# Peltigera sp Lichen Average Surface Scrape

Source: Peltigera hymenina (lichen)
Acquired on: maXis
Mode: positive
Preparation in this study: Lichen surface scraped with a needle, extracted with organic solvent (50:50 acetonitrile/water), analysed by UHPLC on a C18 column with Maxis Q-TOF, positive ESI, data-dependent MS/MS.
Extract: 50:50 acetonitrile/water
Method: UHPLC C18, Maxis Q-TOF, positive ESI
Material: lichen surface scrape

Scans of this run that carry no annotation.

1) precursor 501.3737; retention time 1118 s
strong (>30%): 226.951 501.376
medium (5-30%): 90.978 146.112 158.011 158.961 162.047 167.064 170.017 173.082 183.081 184.001 227.941 227.962 252.057 252.864 258.961 294.938 333.212 362.934 369.867 376.102 394.263 432.308 437.225 437.276 499.241 499.362

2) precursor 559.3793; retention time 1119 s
strong (>30%): 559.380
medium (5-30%): 223.093 513.385 555.849 557.455
weak (<5%): 158.975 175.033 177.120 217.090 225.068 226.953 244.919 299.212 314.379 353.074 360.439 395.276 400.266 407.244 436.722 442.229 469.357 486.411 496.795 527.345 531.391 535.964 557.054

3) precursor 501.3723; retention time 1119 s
strong (>30%): 226.949 501.375
medium (5-30%): 158.961 162.998 163.914 163.996 173.103 217.099 226.995 227.080 227.952 246.804 294.942 320.860 340.044 360.341 361.308 362.932 367.276 399.220 405.226 430.909 443.326 455.308 488.103 499.346 499.429 499.527

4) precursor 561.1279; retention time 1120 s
strong (>30%): 559.129 559.378 561.129
weak (<5%): 559.474

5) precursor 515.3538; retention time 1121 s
strong (>30%): 515.355
medium (5-30%): 149.043 158.963 159.068 167.996 182.086 183.108 226.948 243.940 265.954 266.308 270.973 273.084 274.793 312.914 327.155 401.785 451.313 451.376 452.196 469.927 488.328 490.798 495.386 495.430 496.290 511.826 513.333

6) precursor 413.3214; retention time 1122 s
strong (>30%): 413.320
medium (5-30%): 91.056 119.079 170.149 202.163 217.108 229.015 299.292 302.101 321.253 336.417 338.194 349.187 353.318 371.164 372.194 393.318 410.259 411.304

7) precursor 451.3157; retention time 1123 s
strong (>30%): 451.320
medium (5-30%): 226.951 415.318 449.326
weak (<5%): 90.976 173.083 176.961 177.051 179.062 188.775 242.206 249.920 263.090 264.985 272.716 275.738 307.048 324.232 337.862 340.170 357.887 358.041 383.098 396.360 415.866 436.420 449.208 449.253

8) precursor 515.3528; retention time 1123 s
strong (>30%): 515.354
medium (5-30%): 226.949 451.320 513.347
weak (<5%): 123.041 158.966 173.075 226.864 229.006 232.131 239.103 268.989 286.257 289.008 313.210 327.098 360.671 379.135 403.147 422.226 449.282 465.396 471.448 478.353 496.677 497.290 512.832 513.398

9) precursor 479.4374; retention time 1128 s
strong (>30%): 250.176 251.179 461.428 462.431 479.438
medium (5-30%): 104.062 125.103 177.064 178.125 218.179 220.166 221.175 222.179 223.184 225.145 244.926 249.163 266.174 267.175 321.324 321.368 362.302 391.259 408.308 421.358 422.358 425.342 476.394

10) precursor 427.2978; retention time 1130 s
strong (>30%): 226.952 427.303
medium (5-30%): 137.070 151.013 158.964 252.135 259.010 290.093 301.145 306.240 310.876 311.301 312.331 344.121 354.271 357.127 358.177 360.332 384.335 412.994 421.311 425.365

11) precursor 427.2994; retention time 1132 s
strong (>30%): 427.303
medium (5-30%): 194.839 226.949 350.269 357.156 424.257 425.287 425.315
weak (<5%): 133.102 149.045 158.960 172.053 222.131 224.159 230.218 251.089 266.959 294.941 307.034 323.866 362.936 385.181 387.321 407.350 424.365 425.182 425.300 425.374

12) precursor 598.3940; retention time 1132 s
strong (>30%): 226.950 362.928 598.396
medium (5-30%): 146.115 147.118 219.107 221.139 227.971 249.190 250.184 265.773 313.252 323.927 325.057 355.079 360.376 422.259 464.357 481.317 535.275 562.391 563.345 587.399 589.519 595.294 595.337 595.486 596.362

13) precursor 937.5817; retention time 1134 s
strong (>30%): 937.583
medium (5-30%): 97.062 163.057 176.070 216.994 226.949 227.963 261.126 265.959 305.937 319.074 337.134 344.660 347.103 352.284 356.303 362.931 375.922 408.319 430.909 439.181 465.225 520.283 634.897 658.348 680.963 813.711 855.934

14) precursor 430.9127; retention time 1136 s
strong (>30%): 158.965 226.951
medium (5-30%): 239.028 251.050 418.113 428.308 428.419
weak (<5%): 132.013 145.946 172.106 217.193 221.197 227.089 227.953 228.958 235.243 252.873 276.187 293.178 294.940 317.142 360.322 424.691 427.317 429.314

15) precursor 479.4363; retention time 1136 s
strong (>30%): 461.428 479.438
medium (5-30%): 52.026 97.050 125.113 126.112 166.034 167.064 168.110 179.083 195.206 196.095 204.971 222.172 316.189 319.301 321.326 322.335 348.412 371.170 421.365 422.366 423.395 425.285 437.234 439.130 462.430 477.394

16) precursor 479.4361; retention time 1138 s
strong (>30%): 321.333 461.432 479.440
medium (5-30%): 125.107 172.118 185.034 187.918 217.108 221.176 227.110 235.192 251.184 261.128 322.326 363.660 377.247 382.059 421.358 422.361 424.364 439.124 440.131 441.138 441.291 461.515 462.434 477.295 477.412

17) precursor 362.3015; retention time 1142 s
strong (>30%): 360.325 362.303
medium (5-30%): 155.051 157.050 158.964 163.951 163.981 226.951 227.957 230.890 231.286 238.919 249.106 294.943 301.202 301.223 302.212 303.216 322.983 325.215 329.157 343.715 353.720 359.214 360.232
weak (<5%): 132.007 219.137 241.866

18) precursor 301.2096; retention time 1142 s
strong (>30%): 301.212
medium (5-30%): 232.997 281.076
weak (<5%): 64.026 221.136 233.194 267.141 270.028 282.887 283.179 287.154

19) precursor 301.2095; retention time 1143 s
strong (>30%): 301.212
medium (5-30%): 82.063 140.997 150.104 220.967 242.010 258.257 279.914 283.182 283.258 285.220 298.343 299.190
weak (<5%): 133.086 207.123

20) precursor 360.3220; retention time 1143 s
strong (>30%): 360.323
medium (5-30%): 48.974 91.056 132.978 158.888 158.965 226.947 227.960 247.171 254.080 284.928 289.153 291.738 301.208 316.983 334.132 345.339 354.100 358.131 358.308 358.354

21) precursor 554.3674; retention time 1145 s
strong (>30%): 554.370
medium (5-30%): 137.968 173.081 244.213 259.111 294.939 301.210 338.974 371.124 377.214 389.332 410.380 430.324 455.298 456.320 457.315 465.354 486.149 499.337 510.407 518.830 529.982 533.476 548.012 551.628 551.895 552.393 552.453

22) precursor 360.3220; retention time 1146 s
strong (>30%): 360.323
medium (5-30%): 158.963 223.078 226.950 294.949 343.418
weak (<5%): 75.013 90.097 139.113 145.010 183.119 227.953 236.019 238.137 258.116 266.184 291.000 295.113 301.023 301.154 301.206 321.245 350.998 353.034 358.351

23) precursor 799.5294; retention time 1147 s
strong (>30%): 799.529
medium (5-30%): 123.118 136.111 148.128 200.950 203.058 217.105 226.951 263.251 281.932 285.227 301.225 315.159 337.266 356.231 374.159 380.961 415.220 446.366 461.423 463.276 498.869 519.287 520.296 521.309 621.629 735.333 796.332

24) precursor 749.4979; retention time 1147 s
strong (>30%): 749.499
medium (5-30%): 123.045 164.110 197.079 207.157 217.108 217.128 226.955 236.154 265.961 362.922 383.327 409.295 476.968 589.513 641.612 745.694 746.591 746.635
weak (<5%): 173.072 266.172 302.215 339.087 413.308 465.205 473.107 546.270 685.398

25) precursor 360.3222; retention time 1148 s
strong (>30%): 360.322
medium (5-30%): 158.963 226.950
weak (<5%): 90.979 115.058 158.920 187.933 200.907 207.876 222.976 227.949 229.008 231.266 238.004 242.889 245.028 249.236 259.274 282.105 302.010 305.194 336.850 342.860 345.278 357.203 358.227 358.372 358.675

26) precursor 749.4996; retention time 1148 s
strong (>30%): 749.500
medium (5-30%): 129.983 158.963 179.839 188.154 197.976 221.179 226.946 245.022 265.956 301.198 303.146 313.264 319.225 348.295 360.324 362.916 405.181 431.938 439.207 471.458 505.227 577.372 611.462 618.441 729.675 745.480 747.633

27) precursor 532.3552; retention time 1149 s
strong (>30%): 529.364 532.357
medium (5-30%): 129.055 153.147 178.122 180.189 181.168 191.064 217.104 227.955 305.166 340.704 372.339 378.458 397.010 399.202 433.325 451.412 466.232 478.006 486.401 495.331 522.369 528.418 529.413 529.462 530.387 530.818

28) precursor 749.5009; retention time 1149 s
strong (>30%): 749.498
medium (5-30%): 107.963 158.959 168.145 197.970 217.098 228.947 255.188 261.148 265.963 266.958 272.967 312.103 339.020 437.188 441.274 449.228 461.293 474.123 474.934 497.375 617.315 683.531 712.631 730.250 745.539 746.707 747.567

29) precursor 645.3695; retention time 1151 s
strong (>30%): 158.962
medium (5-30%): 79.974 124.993 162.907 217.104 226.958 275.104 294.936 305.147 362.938 363.241 374.880 376.245 403.331 476.787 489.442 527.402 546.950 578.389 609.469 612.905 627.535 628.583 630.593 643.421 643.504 643.575 645.367

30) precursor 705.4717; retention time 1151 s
strong (>30%): 705.474
medium (5-30%): 158.966 226.954 294.935 430.918 431.924 469.790 505.887 635.503 686.656 687.671 701.442 701.587 702.549 702.614 703.441 703.545 703.623 703.680
weak (<5%): 301.217 302.995 331.105 437.183 473.407 586.324 637.456 639.558 686.562

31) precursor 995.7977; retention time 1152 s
strong (>30%): 449.373 509.398 510.404 527.414 995.806
medium (5-30%): 121.101 163.154 172.837 177.164 203.178 226.952 231.204 242.932 301.218 306.898 369.345 394.970 399.182 400.208 409.386 414.273 427.397 430.917 450.384 467.385 493.233 527.490 528.412

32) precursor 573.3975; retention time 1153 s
strong (>30%): 573.405
medium (5-30%): 135.004 152.979 172.986 173.087 210.119 236.161 265.959 298.310 318.186 340.153 371.283 393.275 407.122 420.323 421.239 437.231 437.965 458.254 486.381 510.397 512.441 523.266 530.984 541.348 555.485 570.378 571.444

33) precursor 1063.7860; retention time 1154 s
strong (>30%): 577.382 578.381
medium (5-30%): 226.908 226.951 265.959 271.254 322.855 429.328 439.141 458.438 482.687 574.460 576.919 579.387 580.410 906.815 1061.205 1063.778
weak (<5%): 272.291 301.199 302.208 306.886 321.680 362.925 442.861 463.189 702.870 1061.951

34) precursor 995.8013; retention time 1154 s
strong (>30%): 449.370 509.396 527.404 995.795
medium (5-30%): 109.103 121.105 133.083 192.183 203.178 217.098 220.948 304.979 309.805 362.927 373.115 409.413 437.308 438.178 450.367 467.377 468.389 507.137 509.139 510.401 511.399 527.971 528.404 777.637

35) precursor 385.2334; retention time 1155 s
strong (>30%): 385.232
medium (5-30%): 205.889 263.844 287.110 289.179 289.829 298.135 338.331 341.119 347.219 351.239 372.200 383.269 383.301
weak (<5%): 297.074

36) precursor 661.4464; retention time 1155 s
strong (>30%): 661.444
medium (5-30%): 175.958 217.097 288.110 377.781 657.914 659.390 659.501
weak (<5%): 146.112 171.141 187.131 237.157 389.000 442.278 491.431 524.828 553.337 590.341 591.236 592.796 594.383 595.440 603.495 603.974 611.894 645.606 658.437 658.905

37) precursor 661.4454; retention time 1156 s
strong (>30%): 661.444
medium (5-30%): 174.092 174.939 176.929 217.103 233.166 362.278 385.234 499.305 545.623 587.427 591.399 606.494 644.578 658.427 658.899 659.521
weak (<5%): 175.948 200.950 229.165 242.282 321.938 334.219 362.911 393.900 442.292 495.248 585.971

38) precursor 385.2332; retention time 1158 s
strong (>30%): 385.232
medium (5-30%): 152.916 163.145 214.181 287.120 310.210 320.659 324.308 342.197 344.284 355.174 383.002 383.280

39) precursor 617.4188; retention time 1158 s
strong (>30%): 617.422
medium (5-30%): 129.985 132.998 173.079 263.272 615.446 615.565
weak (<5%): 121.102 127.978 128.953 130.990 133.983 210.146 217.095 259.219 335.150 377.251 464.204 529.613 553.469 584.885 599.361 599.521 602.996 613.865 614.901 615.344 615.681

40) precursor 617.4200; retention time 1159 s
strong (>30%): 617.417
medium (5-30%): 129.986 135.001 173.075 615.477
weak (<5%): 83.050 132.986 150.188 189.123 218.107 274.999 302.203 377.211 469.263 469.306 483.021 505.332 528.261 532.354 580.257 583.445 599.050 614.383 614.426 615.008 615.328 615.457 615.509

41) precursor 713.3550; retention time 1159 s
strong (>30%): 158.963 226.949
medium (5-30%): 90.975 169.194 190.959 193.160 194.915 205.092 217.103 226.265 227.950 243.938 249.219 270.954 293.206 295.114 295.189 381.242 411.304 443.906 575.139 577.360 577.490 583.459 699.631 710.202 710.473 710.589

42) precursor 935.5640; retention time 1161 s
strong (>30%): 935.569
medium (5-30%): 218.117 226.948 243.938 265.960 362.919 363.153 379.928 430.902 447.900 449.048 449.389 455.310 537.928 657.340 658.340 681.335 682.324 774.572 869.093 926.108 933.543
weak (<5%): 173.077 309.185 311.931 329.228 901.818 931.780

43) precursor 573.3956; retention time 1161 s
strong (>30%): 573.397
medium (5-30%): 155.085 158.965 175.146 217.110 217.197 221.194 226.949 248.982 250.196 259.204 266.025 300.967 337.143 343.226 357.136 371.154 409.343 409.376 437.242 459.347 486.363 508.131 528.026 568.062 569.305 569.833 571.414

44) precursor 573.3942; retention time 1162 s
strong (>30%): 573.396
medium (5-30%): 152.157 448.273 511.516 570.366 570.856
weak (<5%): 125.086 221.147 231.040 265.960 295.137 305.146 345.040 385.239 386.236 386.968 425.655 437.184 441.309 485.329 492.564 503.789 507.302 543.441 555.473 569.311 570.418 571.478

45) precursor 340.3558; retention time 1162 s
strong (>30%): 340.357
medium (5-30%): 101.033 102.088 125.135 144.130 170.152 235.732 268.231 280.058 281.054 301.127 311.774 321.309 338.343
weak (<5%): 186.882 190.900 211.995 314.846 338.285

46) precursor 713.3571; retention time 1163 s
strong (>30%): 226.951
medium (5-30%): 81.984 90.980 109.102 121.011 123.113 136.855 158.964 225.101 227.958 264.133 278.893 297.247 352.141 353.273 357.261 359.880 362.941 375.288 379.921 428.353 438.192 515.299 521.376 578.375 579.529 645.364 711.487

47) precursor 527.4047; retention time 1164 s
strong (>30%): 195.083 205.199 221.028 226.949 331.264 331.728 347.294 352.133 363.324 381.159 393.221 403.705 409.815 426.426 430.282 446.416 456.313 456.936 465.381 497.327 512.424 521.584 525.289 525.338 525.398 525.450 525.824 527.408

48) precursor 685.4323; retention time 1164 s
strong (>30%): 685.434
medium (5-30%): 129.989 197.973 217.100 226.954 261.139 265.963 333.281 359.027 359.880 407.216 414.952 475.291 487.329 499.255 534.444 598.695 619.469 619.507 625.127 665.930 667.652 670.787 672.644 682.399 682.457 683.594 683.635

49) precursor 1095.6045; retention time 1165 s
strong (>30%): 1095.610
medium (5-30%): 129.989 226.951 265.953 336.914 352.889 357.950 421.040 430.917 447.524 450.400 469.920 477.883 491.933 498.890 506.411 574.997 585.270 605.901 618.321 638.824 681.378 685.290 770.846 817.409 843.355 936.585 996.315

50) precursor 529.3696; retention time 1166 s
strong (>30%): 529.372
medium (5-30%): 158.953 163.146 170.009 217.097 226.953 227.950 269.168 341.217 368.270 393.200 400.725 422.888 438.864 464.387 467.344 476.326 477.378 483.363 491.324 510.396 525.854 526.283 526.420 527.404
weak (<5%): 317.284 362.919 439.231

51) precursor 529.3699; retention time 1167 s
strong (>30%): 529.374
medium (5-30%): 129.986 175.131 218.279 226.947 264.933 315.164 331.137 377.203 390.393 393.225 414.985 441.297 483.381 486.741 490.803 492.330 498.900 504.330 512.439 525.830 526.325 526.501 526.837 526.994 527.323 527.402 527.538
